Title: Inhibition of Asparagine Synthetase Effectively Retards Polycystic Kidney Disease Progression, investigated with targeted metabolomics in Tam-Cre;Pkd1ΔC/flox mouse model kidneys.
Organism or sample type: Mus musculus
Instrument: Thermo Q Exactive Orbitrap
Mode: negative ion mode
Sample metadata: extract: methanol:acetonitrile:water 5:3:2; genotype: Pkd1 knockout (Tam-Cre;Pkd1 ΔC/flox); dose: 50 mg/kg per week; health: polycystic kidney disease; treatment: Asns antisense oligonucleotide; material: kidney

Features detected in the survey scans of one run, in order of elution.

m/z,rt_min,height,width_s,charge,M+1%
779.590,2.36,9.2e4,2,-,-
403.138,2.36,8.4e4,3,-,-
677.449,2.36,8.0e4,2,-,-
600.204,2.37,5.3e5,2,1,24
907.534,2.37,3.9e5,2,1,42
273.186,2.37,3.9e5,1,1,30
97.328,2.37,2.3e5,2,-,-
119.933,2.37,2.0e5,9,-,-
553.466,2.37,2.0e5,1,-,-
526.203,2.37,1.9e5,6,-,-
613.560,2.37,1.9e5,8,-,-
725.494,2.37,1.9e5,2,1,68
585.528,2.37,1.7e5,7,1,35
298.156,2.37,1.7e5,5,-,-
234.976,2.37,1.5e5,16,-,-
899.493,2.37,1.5e5,13,-,-
283.228,2.37,1.5e5,4,-,-
390.276,2.37,1.3e5,4,-,-
807.501,2.37,1.0e5,1,-,-
308.198,2.37,9.5e4,5,-,-
126.936,2.37,8.8e4,8,-,-
344.170,2.37,8.2e4,3,-,-
563.249,2.37,7.5e4,3,-,-
327.180,2.37,7.0e4,4,-,-
236.096,2.37,3.7e5,56,-,-
597.368,2.37,2.2e5,19,-,-
295.228,2.37,2.0e5,2,-,-
455.268,2.37,1.5e5,6,-,-
397.254,2.37,1.5e5,2,-,-
387.294,2.37,1.1e5,12,-,-
846.615,2.37,7.9e4,3,-,-
145.051,2.37,6.9e4,4,-,-
407.265,2.38,7.2e5,20,-,-
524.278,2.38,4.4e5,4,1,42
470.261,2.38,3.8e5,12,-,-
466.310,2.38,1.6e5,1,-,-
88.391,2.38,1.5e5,3,-,-
401.141,2.38,1.3e5,6,-,-
130.944,2.38,2.6e5,19,-,-
136.863,2.38,1.3e5,4,-,-
173.082,2.38,1.2e5,4,-,-
505.375,2.38,1.0e5,2,-,-
136.893,2.38,9.9e4,6,-,-
91.282,2.38,9.1e4,2,-,-
146.035,2.38,8.7e4,1,-,-
243.087,2.38,8.7e4,5,-,-
452.295,2.38,8.0e4,2,-,-
159.030,2.38,6.7e4,2,-,-
443.260,2.38,6.6e4,2,-,-
327.254,2.38,1.5e5,2,-,-
614.563,2.38,9.9e4,2,-,-
217.072,2.38,9.0e4,4,-,-
171.066,2.38,7.2e4,4,-,-
83.025,2.39,6.1e5,3,-,-
599.508,2.39,8.1e4,4,-,-
552.273,2.39,1.9e5,2,-,-
213.150,2.39,1.0e5,4,-,-
819.549,2.39,8.6e4,4,-,-
229.072,2.39,8.6e4,4,-,-
670.300,2.39,7.1e4,5,-,-
203.056,2.39,6.6e4,2,-,-
426.189,2.40,2.9e5,6,-,-
68.996,2.40,2.4e5,3,-,-
159.942,2.40,2.1e5,3,-,-
97.328,2.40,2.1e5,3,-,-
157.051,2.40,1.6e5,6,-,-
862.609,2.40,1.6e5,2,-,-
136.863,2.40,1.0e5,1,-,-
66.010,2.40,9.6e4,9,-,-
123.902,2.40,8.6e4,2,-,-
408.269,2.40,1.4e5,4,-,-
539.326,2.40,1.0e5,3,-,-
187.098,2.40,1.0e5,5,-,-
273.134,2.40,9.1e4,5,-,-
106.041,2.41,3.8e5,2,-,-
87.009,2.41,3.3e5,13,-,-
467.232,2.41,1.2e5,9,-,-
850.560,2.41,1.2e5,3,-,-
99.020,2.41,1.1e5,3,-,-
901.508,2.41,8.5e4,2,-,-
614.358,2.42,1.2e5,4,-,-
315.254,2.42,1.2e5,2,-,-
297.280,2.42,1.2e5,4,-,-
287.994,2.42,1.1e5,5,-,-
122.976,2.42,8.6e4,4,-,-
888.624,2.43,5.7e5,2,1,69
82.954,2.43,1.3e5,4,-,-
313.165,2.43,9.0e4,4,-,-
249.186,2.43,1.8e5,1,-,-
215.056,2.43,1.0e5,9,-,-
592.365,2.43,9.6e4,1,-,-
194.906,2.44,4.1e5,17,-,-
673.563,2.44,2.6e5,1,-,-
836.544,2.44,7.7e4,2,-,-
159.942,2.44,2.9e5,12,-,-
342.173,2.44,1.7e5,2,-,-
347.171,2.44,1.4e5,1,-,-
301.166,2.44,1.3e5,1,-,-
401.141,2.44,1.2e5,5,-,-
677.550,2.44,8.2e4,5,-,-
147.412,2.44,6.8e4,2,-,-
173.046,2.45,5.7e5,91,-,-
160.937,2.45,3.3e5,7,-,-
95.280,2.45,2.4e5,3,-,-
361.187,2.45,2.0e5,1,-,-
248.582,2.45,1.5e5,4,-,-
848.553,2.45,1.3e5,8,-,-
333.220,2.45,1.1e5,2,-,-
115.004,2.45,1.1e5,8,-,-
343.177,2.45,1.1e5,4,-,-
95.392,2.45,1.0e5,3,-,-
103.040,2.45,9.1e4,3,-,-
91.282,2.45,7.0e4,2,-,-
185.118,2.45,6.6e4,2,-,-
145.051,2.45,2.0e5,1,-,-
97.328,2.45,2.0e5,1,-,-
330.292,2.45,1.2e5,4,-,-
160.038,2.45,1.1e5,2,-,-
101.934,2.45,9.3e4,3,-,-
98.171,2.45,9.0e4,3,-,-
65.015,2.46,8.7e4,2,-,-
196.028,2.46,8.0e4,2,-,-
447.064,2.46,5.7e5,2,-,-
449.061,2.47,1.4e5,1,-,-
327.180,2.47,9.6e4,5,-,-
393.313,2.47,7.9e4,5,-,-
173.082,2.47,9.9e4,3,-,-
366.222,2.47,8.1e5,4,-,-
83.025,2.47,4.7e5,1,-,-
873.565,2.47,3.8e5,2,1,64
430.215,2.47,2.6e5,2,-,-
745.503,2.47,2.6e5,2,-,-
340.203,2.47,1.8e5,6,-,-
591.321,2.47,1.7e5,1,-,-
309.174,2.47,1.3e5,5,-,-
466.310,2.47,1.0e5,4,-,-
769.503,2.47,8.8e4,3,-,-
846.614,2.47,8.3e4,2,-,-
627.539,2.47,7.4e4,2,-,-
394.296,2.47,7.4e4,3,-,-
881.519,2.47,7.1e4,2,-,-
99.926,2.48,7.0e5,4,-,-
269.212,2.48,3.9e5,1,-,-
847.549,2.48,2.3e5,2,-,-
389.330,2.48,1.9e5,32,-,-
85.725,2.48,1.5e5,2,-,-
93.021,2.48,1.4e5,6,-,-
97.066,2.48,1.2e5,4,-,-
229.108,2.48,1.1e5,13,-,-
871.444,2.48,1.1e5,2,-,-
677.449,2.48,9.4e4,3,-,-
116.923,2.48,4.9e5,1,-,-
366.218,2.48,3.0e5,1,-,-
441.263,2.48,1.6e5,13,-,-
487.206,2.48,1.3e5,5,-,-
199.098,2.48,9.3e4,2,-,-
377.273,2.48,8.8e4,10,-,-
950.522,2.48,7.5e4,2,-,-
724.987,2.48,7.0e4,4,-,-
227.015,2.48,6.5e4,4,-,-
299.202,2.49,2.5e5,1,-,-
369.301,2.49,2.4e5,2,-,-
629.497,2.49,1.7e5,1,-,-
746.506,2.49,8.2e4,4,-,-
499.711,2.49,7.3e4,3,-,-
555.482,2.49,3.4e5,2,1,42
136.863,2.49,1.2e5,7,-,-
536.407,2.49,8.8e4,2,-,-
714.508,2.49,7.6e4,4,-,-
419.319,2.49,6.9e4,2,-,-
877.508,2.50,1.4e5,4,-,-
217.072,2.50,1.3e5,8,-,-
511.369,2.50,1.2e5,2,-,-
526.294,2.50,1.1e5,4,-,-
212.999,2.50,9.2e4,4,-,-
869.610,2.50,8.6e4,4,-,-
271.228,2.50,4.7e5,2,1,18
97.328,2.50,2.0e5,4,-,-
474.388,2.50,1.8e5,5,-,-
469.293,2.50,9.2e4,4,-,-
512.290,2.50,8.7e4,5,-,-
341.196,2.50,7.6e4,3,-,-
413.166,2.50,7.4e4,4,-,-
405.286,2.50,7.1e4,3,-,-
185.082,2.50,6.6e4,3,-,-
528.273,2.51,6.9e5,3,1,30
83.025,2.51,5.2e5,1,-,-
901.509,2.51,1.0e5,8,-,-
168.989,2.51,1.2e5,10,-,-
287.114,2.51,1.1e5,14,-,-
455.277,2.51,7.9e4,4,-,-
369.259,2.51,6.8e4,2,-,-
366.222,2.52,4.4e5,4,-,-
628.198,2.52,1.4e5,2,-,-
459.351,2.52,1.2e5,9,-,-
389.335,2.52,1.1e5,5,-,-
412.171,2.52,9.3e4,7,-,-
408.312,2.52,7.4e4,5,-,-
301.217,2.52,4.0e5,1,-,-
476.278,2.52,1.5e5,4,-,-
